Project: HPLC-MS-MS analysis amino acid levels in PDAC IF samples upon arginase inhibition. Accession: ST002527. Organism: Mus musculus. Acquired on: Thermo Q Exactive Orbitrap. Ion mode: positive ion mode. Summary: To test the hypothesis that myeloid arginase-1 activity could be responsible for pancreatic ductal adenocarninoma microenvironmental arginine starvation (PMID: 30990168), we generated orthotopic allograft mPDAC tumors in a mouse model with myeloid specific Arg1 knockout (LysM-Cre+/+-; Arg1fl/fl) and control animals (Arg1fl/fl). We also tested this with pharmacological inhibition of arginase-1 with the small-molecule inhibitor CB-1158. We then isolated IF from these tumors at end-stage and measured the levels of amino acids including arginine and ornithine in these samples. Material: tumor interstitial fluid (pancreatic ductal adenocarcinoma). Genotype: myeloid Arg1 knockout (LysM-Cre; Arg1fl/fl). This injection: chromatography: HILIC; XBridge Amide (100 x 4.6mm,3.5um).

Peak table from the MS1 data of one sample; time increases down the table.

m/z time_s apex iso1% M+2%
146.1589 666 3.3e4 - -
117.1134 668 2.0e5 - -
237.9785 668 1.4e5 - -
317.0554 668 8.5e4 - -
282.0408 668 7.2e4 - -
110.0712 668 3.8e4 - -
263.2043 668 2.7e4 - -
345.0772 669 3.4e4 - -
308.0904 671 4.1e4 - -
139.1230 671 3.8e4 - -
73.0760 671 3.8e4 - -
286.2484 672 1.9e5 - -
176.1390 672 4.2e4 - -
422.1945 672 3.3e4 - -
87.0916 672 3.1e4 - -
93.0649 672 2.8e4 - -
140.0017 674 3.9e5 - -
153.0900 674 2.3e5 - -
196.9522 674 6.1e4 - -
218.9838 674 3.3e4 - -
388.2530 674 3.2e4 - -
207.1237 674 2.9e4 - -
149.1283 681 1.4e5 - -
174.8957 681 1.0e5 - -
146.1709 681 2.9e4 - -
184.0456 683 3.7e4 - -
274.2373 683 2.7e4 - -
351.1574 685 3.8e4 - -
367.0931 685 2.7e4 - -
123.0551 686 7.5e5 - -
176.8751 686 5.5e4 - -
265.2118 686 2.8e4 - -
302.2432 691 4.3e4 - -
89.1073 691 2.8e4 - -
247.2093 692 4.0e4 - -
225.1317 692 3.4e4 - -
141.1135 697 9.5e4 - -
128.0816 697 9.1e4 - -
147.0781 697 5.5e4 - -
258.0040 697 5.4e4 - -
372.3464 697 3.2e4 - -
184.1802 697 3.2e4 - -
146.0923 697 3.0e4 - -
127.0976 697 2.8e4 - -
122.0790 698 1.7e5 - -
191.1135 698 7.0e4 - -
169.0970 698 3.3e4 - -
124.0755 698 2.9e4 - -
74.0600 700 8.5e5 - -
279.6855 700 1.8e5 - -
140.1281 700 1.5e5 - -
127.1229 700 1.3e5 - -
140.1649 700 8.1e4 - -
168.1389 700 4.9e4 - -
166.0974 700 4.5e4 - -
240.0380 700 4.4e4 - -
167.0481 700 3.5e4 - -
115.0631 700 3.2e4 - -
117.0657 700 3.2e4 - -
140.0951 701 1.9e5 - -
204.1471 701 1.1e5 - -
122.0748 701 6.7e4 - -
282.0483 701 6.5e4 - -
140.1016 703 7.2e5 - -
140.0985 703 3.1e5 - -
122.0795 703 3.0e5 - -
140.0880 703 1.8e5 - -
345.1539 703 1.1e5 - -
122.1090 703 9.1e4 - -
301.1516 703 6.8e4 - -
276.0314 703 5.6e4 - -
320.0040 703 5.1e4 - -
256.0117 703 3.9e4 - -
419.0863 703 3.9e4 - -
159.0914 703 3.2e4 - -
216.2068 703 3.1e4 - -
436.2530 703 2.9e4 - -
178.0636 704 7.4e5 - -
140.8836 704 1.1e5 - -
140.0509 704 1.0e5 - -
361.1279 704 1.0e5 - -
139.3372 704 9.6e4 - -
206.1577 704 3.8e4 - -
123.0884 704 3.4e4 - -
335.9775 704 3.1e4 - -
88.1120 704 3.0e4 - -
171.1125 704 3.0e4 - -
377.1194 704 2.9e4 - -
418.2425 704 2.7e4 - -
96.0555 704 2.7e4 - -
121.0940 706 6.1e5 - -
122.1006 706 1.0e5 - -
273.9780 706 6.4e4 - -
278.2047 706 6.4e4 - -
303.1083 706 5.7e4 - -
222.0980 706 5.0e4 - -
139.1230 706 4.1e4 - -
353.1314 706 3.9e4 - -
177.0604 706 3.9e4 - -
138.1156 706 3.9e4 - -
